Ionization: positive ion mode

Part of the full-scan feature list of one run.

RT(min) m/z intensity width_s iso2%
6.39 231.904 4.3e3 3 -
6.39 463.260 3.3e3 4 -
6.40 255.942 8.7e3 7 -
6.40 303.232 5.1e3 4 -
6.40 429.341 4.7e3 4 -
6.40 274.121 2.7e3 4 -
6.40 473.264 1.1e4 4 -
6.40 337.272 1.0e4 5 -
6.40 547.232 8.0e3 4 -
6.40 531.266 7.2e3 4 -
6.40 239.966 6.5e3 44 -
6.40 217.104 4.6e3 7 -
6.40 327.246 3.4e3 7 -
6.41 284.330 1.0e4 3 -
6.41 167.547 3.3e3 2 -
6.41 313.157 2.9e3 3 -
6.42 237.002 3.9e3 3 -
6.42 316.229 3.2e3 4 -
6.42 761.579 2.8e3 3 -
6.42 168.024 2.6e3 3 -
6.42 599.284 2.6e3 3 -
6.43 165.046 4.0e3 43 -
6.43 435.285 2.5e3 10 -
6.43 167.551 2.9e3 3 -
6.43 124.961 2.5e3 11 -
6.44 498.227 2.6e3 2 -
6.44 502.286 1.5e4 3 -
6.44 475.212 1.4e4 4 -
6.44 339.287 1.1e4 4 -
6.44 462.295 1.0e4 5 -
6.44 518.254 1.0e4 2 -
6.44 372.349 6.2e3 3 -
6.44 480.531 2.5e3 3 -
6.45 372.345 6.2e3 4 -
6.45 251.642 2.8e3 3 -
6.45 317.617 2.8e3 2 -
6.45 459.248 2.7e3 2 -
6.46 520.307 7.2e3 4 -
6.46 457.209 2.9e3 3 -
6.46 387.195 2.6e3 4 -
6.46 590.330 7.6e3 4 25
6.46 177.955 6.1e3 6 -
6.46 273.667 5.9e3 3 -
6.46 331.625 5.8e3 5 -
6.46 290.638 4.0e3 4 -
6.46 271.646 3.9e3 2 -
6.46 240.099 3.8e3 5 -
6.46 167.547 3.0e3 2 -
6.46 288.638 2.7e3 3 -
6.47 629.313 1.6e4 3 -
6.47 314.640 9.9e3 5 -
6.47 331.124 5.9e3 5 -
6.47 552.317 5.5e3 3 -
6.47 612.320 5.0e3 3 -
6.47 524.007 4.9e3 2 -
6.47 528.361 4.0e3 3 -
6.47 552.825 3.4e3 3 -
6.47 282.167 3.4e3 4 -
6.47 591.326 3.0e3 3 -
6.47 491.308 2.8e3 2 -
6.47 451.208 2.8e3 4 -
6.47 583.816 2.7e3 3 -
6.47 266.280 7.4e3 3 -
6.47 257.601 4.3e3 3 -
6.47 434.202 4.1e3 3 -
6.47 644.260 4.0e3 3 -
6.47 628.283 4.0e3 4 -
6.47 417.235 3.9e3 3 -
6.47 373.868 3.5e3 3 -
6.47 645.280 3.4e3 3 -
6.47 288.642 3.3e3 3 -
6.47 691.270 3.1e3 3 -
6.47 518.772 2.8e3 3 -
6.47 261.130 2.7e3 3 -
6.47 510.288 2.6e3 3 -
6.47 509.282 2.5e3 4 -
6.48 266.284 7.8e3 3 -
6.48 456.215 6.2e3 3 -
6.48 474.224 4.8e3 4 -
6.48 500.299 3.6e3 3 -
6.48 457.271 3.5e3 1 -
6.48 309.629 3.1e3 5 -
6.48 239.636 2.9e3 4 -
6.48 782.563 2.9e3 9 -
6.48 578.271 2.6e3 4 -
6.48 260.658 6.0e3 2 -
6.48 506.275 3.5e3 4 -
6.48 420.285 3.1e3 4 -
6.49 259.648 1.4e4 4 -
6.49 564.295 2.5e3 4 -
6.50 400.302 4.4e3 12 -
6.51 188.918 1.6e4 2 -
6.51 198.939 1.4e4 2 -
6.51 332.332 1.4e4 1 -
6.51 241.975 1.1e4 1 -
6.51 101.948 9.5e3 2 -
6.51 231.906 9.3e3 5 -
6.51 151.034 7.5e3 13 -
6.51 280.093 6.9e3 1 -
6.51 216.949 3.6e3 24 -
6.51 77.039 2.9e3 2 -
6.52 548.372 3.3e3 3 -
6.52 300.993 8.4e3 6 -
6.52 572.371 7.0e3 4 -
6.52 363.318 5.8e3 4 -
6.52 167.548 3.1e3 17 -
6.52 413.264 2.5e3 3 -
6.53 421.234 3.8e3 6 -
6.53 282.907 3.3e3 3 -
6.54 272.933 5.1e3 2 -
6.54 761.585 3.3e3 17 -
6.54 599.282 2.5e3 4 -
6.54 626.390 2.5e3 18 -
6.55 399.177 7.4e3 3 -
6.55 383.406 3.5e3 3 -
6.55 313.155 3.2e3 3 -
6.55 342.336 1.1e4 3 -
6.55 406.272 1.1e4 5 -
6.55 301.141 7.2e3 5 -
6.55 355.069 3.9e3 3 -
6.56 255.942 7.6e3 5 -
6.56 371.101 4.0e3 4 -
6.56 510.354 1.1e4 6 -
6.57 272.933 4.9e3 2 -
6.57 326.377 4.0e3 3 -
6.57 234.037 3.5e3 3 -
6.58 261.130 3.5e3 3 -
6.59 524.297 8.1e3 7 -
6.59 413.270 3.2e3 5 -
6.59 435.285 2.4e3 23 -
6.59 255.945 8.3e3 3 -
6.59 124.961 3.1e3 6 -
6.61 358.365 6.2e3 4 -
6.61 231.907 4.0e3 8 -
6.61 236.999 3.8e3 21 -
6.61 261.127 3.6e3 3 -
6.61 824.530 3.2e3 4 -
6.62 251.632 1.2e4 3 -
6.62 459.217 1.0e4 5 -
6.62 486.293 1.0e4 5 -
6.62 482.231 3.7e3 14 -
6.62 464.536 2.5e3 3 -
6.63 502.261 7.1e3 4 -
6.63 252.139 3.0e3 3 -
6.63 273.667 5.5e3 3 -
6.63 780.507 5.3e3 4 -
6.63 570.350 2.8e3 4 -
6.64 368.351 1.6e4 3 -
6.64 293.662 7.2e3 4 -
6.64 218.148 3.1e3 6 -
6.64 272.659 2.7e3 3 -
6.64 177.954 2.6e3 36 -
6.64 506.359 9.6e3 4 -
6.65 468.308 5.2e3 3 -
6.65 560.416 2.6e3 8 -
6.65 272.933 5.1e3 14 -
6.66 375.250 3.8e3 3 -
6.66 736.484 7.4e3 4 -
6.66 810.550 2.8e3 2 -
6.67 297.238 4.1e3 6 -
6.67 234.040 4.0e3 12 -
6.68 274.653 7.5e3 2 -
6.68 218.151 2.7e3 3 -
6.68 275.158 2.7e3 2 -
6.69 766.528 4.4e3 5 -
6.69 280.157 3.5e3 3 -
6.69 692.454 6.4e3 4 11
6.69 150.101 3.0e3 18 -
6.70 394.350 5.5e3 4 -
6.70 437.188 3.1e3 2 -
6.70 345.195 2.6e3 4 -
6.70 722.501 7.1e3 5 -
6.70 151.095 5.6e3 2 -
6.70 389.220 3.2e3 4 -
6.71 343.222 5.6e3 4 -
6.71 306.275 3.4e3 3 -
6.72 678.475 1.1e4 5 -
6.72 228.233 7.4e3 4 -
6.72 548.374 4.1e3 3 -
6.73 648.431 6.0e3 5 13
6.73 272.936 4.6e3 3 -
6.73 508.370 2.7e3 4 -
6.73 683.430 2.7e3 4 -
6.74 452.312 1.2e4 5 -
6.74 634.449 1.5e4 4 9
6.74 639.410 3.9e3 3 -
6.75 255.942 7.1e3 16 -
6.75 494.322 4.5e3 2 -
6.75 400.303 2.8e3 13 -
6.75 354.283 3.3e3 33 -
6.76 590.425 1.6e4 5 8
6.76 317.205 3.4e3 7 -
6.76 604.409 5.5e3 5 -
6.76 595.379 4.6e3 5 -
6.76 256.954 3.0e3 18 -
6.76 471.325 2.8e3 3 -
6.76 759.570 2.5e3 5 -
6.78 282.903 3.6e3 9 -
6.78 218.151 3.5e3 4 -
6.78 551.354 5.6e3 5 -
